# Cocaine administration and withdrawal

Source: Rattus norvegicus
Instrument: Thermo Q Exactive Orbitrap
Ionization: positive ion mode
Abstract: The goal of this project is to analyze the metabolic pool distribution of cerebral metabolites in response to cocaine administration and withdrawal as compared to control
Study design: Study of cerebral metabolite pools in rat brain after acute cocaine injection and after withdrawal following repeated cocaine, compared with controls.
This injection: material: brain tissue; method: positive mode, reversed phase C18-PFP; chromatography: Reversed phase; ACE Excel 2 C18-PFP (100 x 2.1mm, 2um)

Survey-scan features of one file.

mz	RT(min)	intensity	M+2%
197.2	0.64	1.9e5	-
178.2	0.64	1.5e5	-
175.2	0.65	7.3e6	1
128.2	0.65	1.8e5	-
156.1	0.65	2.5e6	-
104.2	0.65	1.8e6	-
222.1	0.65	8.8e5	-
170.2	0.65	7.6e5	-
358.1	0.65	2.8e5	-
164.1	0.65	2.8e5	-
90.1	0.66	8.3e6	1
106.2	0.66	1.0e6	-
367.2	0.66	7.1e5	-
133.1	0.66	4.2e5	-
329.8	0.66	4.0e5	-
142.1	0.66	3.8e5	-
324.9	0.66	2.6e5	-
126.2	0.66	2.3e5	-
398.9	0.66	2.1e5	-
134.2	0.66	2.0e5	-
308.9	0.66	1.7e5	-
184.1	0.66	9.6e6	1
147.1	0.66	9.5e6	-
216.1	0.66	5.5e5	-
130.2	0.66	2.5e5	-
292.9	0.66	2.3e5	-
258.2	0.67	4.9e6	2
162.2	0.67	4.7e6	-
120.1	0.67	1.7e6	-
132.2	0.67	3.2e5	-
277.1	0.67	1.9e5	-
148.1	0.68	7.1e6	2
327.7	0.68	2.6e5	-
306.9	0.68	1.9e5	-
299.8	0.68	1.5e5	-
198.2	0.69	1.0e6	-
170.1	0.69	5.4e5	-
121.2	0.69	4.9e5	-
334.9	0.69	3.5e5	-
349.9	0.69	2.9e5	-
357.0	0.69	2.3e5	-
201.9	0.69	2.1e5	-
332.1	0.69	1.5e5	-
166.1	0.70	1.8e6	6
285.9	0.70	9.3e5	6
169.2	0.70	3.8e5	-
248.1	0.70	2.5e5	-
241.1	0.70	2.3e5	6
465.7	0.70	1.8e5	5
194.9	0.70	1.5e5	-
278.9	0.71	8.0e5	3
205.2	0.71	4.5e5	-
309.1	0.71	2.8e5	-
285.2	0.71	1.9e5	-
99.1	0.71	1.8e5	-
440.8	0.72	4.8e5	-
146.2	0.72	4.4e5	-
173.2	0.72	3.0e5	-
310.1	0.72	2.3e5	-
782.8	0.73	3.8e5	11
127.2	0.73	3.6e5	17
191.1	0.73	3.1e5	4
514.9	0.73	2.7e5	10
282.1	0.73	1.8e5	22
684.1	0.73	1.7e5	-
93.1	0.73	1.8e7	1
104.2	0.73	1.8e6	-
110.2	0.73	1.8e6	-
124.9	0.73	1.2e6	-
684.8	0.73	1.0e6	11
360.0	0.73	6.8e5	-
153.1	0.73	5.6e5	-
175.2	0.73	2.6e5	-
195.9	0.73	1.5e5	-
185.0	0.74	2.6e6	-
111.0	0.74	1.5e6	2
701.7	0.74	5.0e5	6
124.2	0.74	1.9e5	-
203.2	0.75	1.7e6	-
116.1	0.75	3.2e7	-
230.9	0.75	2.4e6	-
207.7	0.75	6.7e5	-
162.1	0.75	5.2e5	-
457.9	0.75	3.6e5	7
222.0	0.75	3.5e5	-
176.0	0.76	2.0e5	-
198.1	0.79	1.9e5	-
272.0	0.80	2.0e6	3
525.6	0.80	6.2e5	7
508.8	0.81	1.2e6	4
255.0	0.81	1.8e5	-
758.7	0.82	4.2e5	10
775.4	0.82	2.0e5	-
175.1	0.83	1.6e6	3
522.0	0.83	1.3e6	7
486.7	0.83	4.4e5	5
118.2	0.83	2.6e5	-
504.6	0.84	4.6e5	4
145.1	0.84	2.4e5	-
168.1	0.84	1.8e5	-
306.1	0.85	1.6e5	-
255.1	0.87	2.3e6	2
150.1	0.89	1.1e6	4
666.8	0.90	1.2e6	8
683.9	0.90	1.2e6	9
666.1	0.90	1.8e5	-
278.1	0.92	9.1e5	4
160.2	0.92	3.8e5	-
433.9	0.94	2.8e5	5
416.8	0.94	1.5e5	5
136.1	0.94	2.2e5	-
174.2	0.95	1.6e5	-
666.8	0.96	6.7e5	5
666.2	0.96	1.5e5	-
784.0	0.97	1.2e6	10
118.1	0.98	2.9e7	-
234.8	0.98	1.3e6	3
178.0	0.99	1.7e5	-
146.2	1.00	1.0e6	-
244.0	1.00	6.5e5	4
486.9	1.00	2.1e5	5
130.2	1.04	3.0e5	-
189.2	1.05	4.1e5	-
828.9	1.07	1.2e6	11
846.0	1.07	1.1e6	14
828.2	1.07	2.7e5	-
845.4	1.07	2.3e5	-
170.1	1.10	7.9e6	1
998.0	1.10	4.8e5	7
338.8	1.10	2.1e5	-
130.2	1.11	2.8e5	-
169.1	1.12	1.4e6	-
336.8	1.12	6.5e5	-
672.4	1.12	3.4e5	7
504.4	1.12	3.2e5	4
176.1	1.12	2.9e5	-
124.1	1.13	1.3e6	-
153.1	1.14	2.1e7	5
304.7	1.14	1.8e5	-
107.2	1.14	1.5e5	-
488.5	1.14	2.1e5	-
150.1	1.15	4.2e6	-
198.1	1.15	7.5e5	4
102.2	1.15	3.4e5	-
990.9	1.16	4.0e5	-
280.1	1.16	5.5e6	3
137.1	1.16	1.4e6	-
123.1	1.16	3.1e5	-
230.2	1.16	2.1e5	-
114.2	1.17	6.6e5	-
93.1	1.18	1.0e6	-
282.2	1.23	2.0e5	-
166.1	1.23	2.8e5	-
666.5	1.23	1.6e5	15
756.2	1.24	2.8e5	-
657.9	1.24	2.5e5	-
739.3	1.25	5.8e5	-
829.2	1.25	3.0e5	-
747.5	1.25	2.9e5	-
738.4	1.25	1.6e5	-
828.8	1.26	6.0e5	-
820.0	1.26	5.5e5	2
747.8	1.26	3.5e5	-
316.2	1.26	2.8e5	-
837.2	1.26	2.9e5	-
909.4	1.26	2.1e5	-
910.0	1.27	5.2e5	-
901.0	1.27	2.9e5	-
982.1	1.27	2.0e5	-
991.3	1.27	1.7e5	12
918.1	1.27	1.5e5	23
202.2	1.28	2.8e5	12
990.5	1.28	1.6e5	-
259.1	1.29	7.2e5	-
153.1	1.29	7.1e5	-
124.1	1.29	4.6e5	-
348.1	1.29	5.2e5	3
107.2	1.29	3.3e5	-
312.1	1.29	3.2e5	10
139.0	1.29	2.1e5	-
391.0	1.29	1.6e5	-
221.1	1.29	1.6e5	-
332.1	1.30	2.0e5	-
130.1	1.30	5.7e5	-
353.7	1.30	1.6e5	8
162.0	1.30	1.6e5	-
225.1	1.31	4.2e6	3
241.2	1.31	3.6e5	-
223.1	1.31	2.5e5	-
288.8	1.32	2.1e5	-
374.1	1.33	2.1e5	-
233.2	1.34	4.0e5	-
488.1	1.34	2.3e5	-
190.1	1.34	1.6e5	-
429.8	1.34	1.1e6	3
488.7	1.34	7.3e5	5
186.1	1.35	6.5e6	1
371.0	1.35	1.6e5	-
428.9	1.35	1.6e5	-
245.1	1.36	1.3e6	2
